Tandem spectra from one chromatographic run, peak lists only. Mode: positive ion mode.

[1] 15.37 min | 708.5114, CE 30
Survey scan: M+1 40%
551.329 (100), 495.263 (94), 607.391 (93), 663.453 (41), 439.203 (20), 552.331 (15), 496.273 (10), 673.698 (9), 495.344 (8), 549.357 (8)

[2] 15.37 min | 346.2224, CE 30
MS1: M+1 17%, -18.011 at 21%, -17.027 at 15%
88.112 (100), 155.327 (84), 59.060 (83), 50.197 (82), 65.600 (82), 77.743 (74), 50.751 (72)

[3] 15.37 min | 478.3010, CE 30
88.112 (100), 59.060 (7), 131.860 (6), 51.043 (5)

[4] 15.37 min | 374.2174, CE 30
88.112 (100), 74.096 (64), 59.060 (45), 58.983 (31)

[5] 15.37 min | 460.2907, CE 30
159.066 (100), 88.112 (68), 383.317 (51), 119.085 (35), 349.289 (26)

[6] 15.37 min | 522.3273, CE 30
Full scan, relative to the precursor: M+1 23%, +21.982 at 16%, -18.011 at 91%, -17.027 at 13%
88.112 (100), 201.797 (70), 378.671 (70), 97.064 (69), 443.788 (67), 141.156 (63), 143.089 (60), 402.438 (58)

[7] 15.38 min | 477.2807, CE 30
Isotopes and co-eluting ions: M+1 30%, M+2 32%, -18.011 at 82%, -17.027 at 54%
59.060 (100), 85.279 (26), 243.518 (25), 108.687 (24), 408.595 (23), 384.149 (23), 366.279 (23), 61.737 (22), 204.592 (21), 114.220 (21), 73.135 (21)

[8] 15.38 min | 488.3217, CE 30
88.112 (100), 59.060 (46), 317.858 (24), 437.342 (24)

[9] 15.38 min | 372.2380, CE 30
88.112 (100), 72.931 (26), 94.967 (23), 122.052 (23)

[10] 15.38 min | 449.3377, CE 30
59.060 (100), 88.112 (38), 188.781 (17), 125.840 (14)

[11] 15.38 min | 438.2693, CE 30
133.085 (100), 89.060 (97), 70.025 (67), 93.936 (50), 243.930 (50), 217.156 (49)

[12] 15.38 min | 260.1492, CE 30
168.342 (100), 118.018 (83)

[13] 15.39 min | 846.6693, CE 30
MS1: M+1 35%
184.073 (100), 102.055 (12), 563.315 (10), 210.881 (9), 371.038 (9)

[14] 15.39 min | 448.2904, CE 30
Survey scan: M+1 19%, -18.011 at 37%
88.112 (100), 59.060 (17), 232.106 (15), 97.066 (12)

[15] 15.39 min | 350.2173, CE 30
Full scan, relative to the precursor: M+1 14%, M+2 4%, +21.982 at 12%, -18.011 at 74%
150.976 (100), 343.331 (100), 244.503 (94), 88.403 (91), 58.999 (87)

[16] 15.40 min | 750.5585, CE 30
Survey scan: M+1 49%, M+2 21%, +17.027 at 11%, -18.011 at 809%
88.112 (100), 164.008 (18), 707.505 (17), 120.967 (10), 609.524 (5), 439.221 (5), 109.102 (4), 123.117 (3), 95.086 (3), 627.532 (3), 145.998 (3), 117.083 (3), 276.816 (3)

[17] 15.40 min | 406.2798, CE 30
88.112 (100), 297.141 (40), 57.764 (38), 298.464 (38), 51.508 (38), 308.757 (35)

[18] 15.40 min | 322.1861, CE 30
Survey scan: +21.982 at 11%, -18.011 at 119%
234.334 (100), 100.806 (97), 171.920 (95), 53.607 (89), 65.220 (87)

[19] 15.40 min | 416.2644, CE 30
88.112 (100), 59.060 (37), 102.128 (31), 395.317 (23)

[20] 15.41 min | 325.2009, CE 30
228.310 (100), 131.892 (96), 157.040 (88), 61.977 (83), 80.580 (81)

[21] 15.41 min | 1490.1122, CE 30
166.835 (100), 1237.165 (98), 798.130 (94), 292.971 (85), 235.872 (83)

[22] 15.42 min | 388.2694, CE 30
88.112 (100), 102.128 (16), 59.060 (15), 167.958 (14)

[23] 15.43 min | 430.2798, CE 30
88.112 (100), 102.128 (61), 319.782 (35), 107.146 (28)

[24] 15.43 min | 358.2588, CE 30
88.112 (100), 102.128 (34), 59.060 (33), 146.050 (22)

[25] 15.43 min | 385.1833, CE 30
88.112 (100), 97.064 (94), 59.060 (76), 109.065 (69), 226.258 (44)

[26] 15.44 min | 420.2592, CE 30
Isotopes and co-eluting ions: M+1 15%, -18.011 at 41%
59.060 (100), 88.112 (88), 74.097 (55), 147.077 (45)

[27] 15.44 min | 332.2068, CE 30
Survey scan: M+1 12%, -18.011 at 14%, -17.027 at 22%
88.112 (100), 286.219 (59), 318.217 (46), 67.055 (42)

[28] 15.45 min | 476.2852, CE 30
59.060 (100), 88.112 (98), 457.490 (42), 137.056 (37), 454.100 (35)

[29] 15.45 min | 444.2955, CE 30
88.112 (100), 59.060 (35), 102.128 (31), 110.969 (29), 57.900 (25)

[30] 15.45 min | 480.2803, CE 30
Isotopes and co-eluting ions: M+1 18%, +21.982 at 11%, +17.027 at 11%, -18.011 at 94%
88.112 (100), 308.021 (31)

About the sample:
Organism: Caenorhabditis elegans
MS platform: Thermo Orbitrap ID-X Tribrid
Study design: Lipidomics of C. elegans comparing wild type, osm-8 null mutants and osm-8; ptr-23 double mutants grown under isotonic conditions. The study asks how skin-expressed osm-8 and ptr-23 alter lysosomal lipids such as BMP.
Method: positive mode lipidomics, C18
Time: day 1 adult
Medium: NGM plates with OP50, 51 mM NaCl
Genotype: osm-8(dr170) mutant
Material: whole worms (day 1 adults)
Study: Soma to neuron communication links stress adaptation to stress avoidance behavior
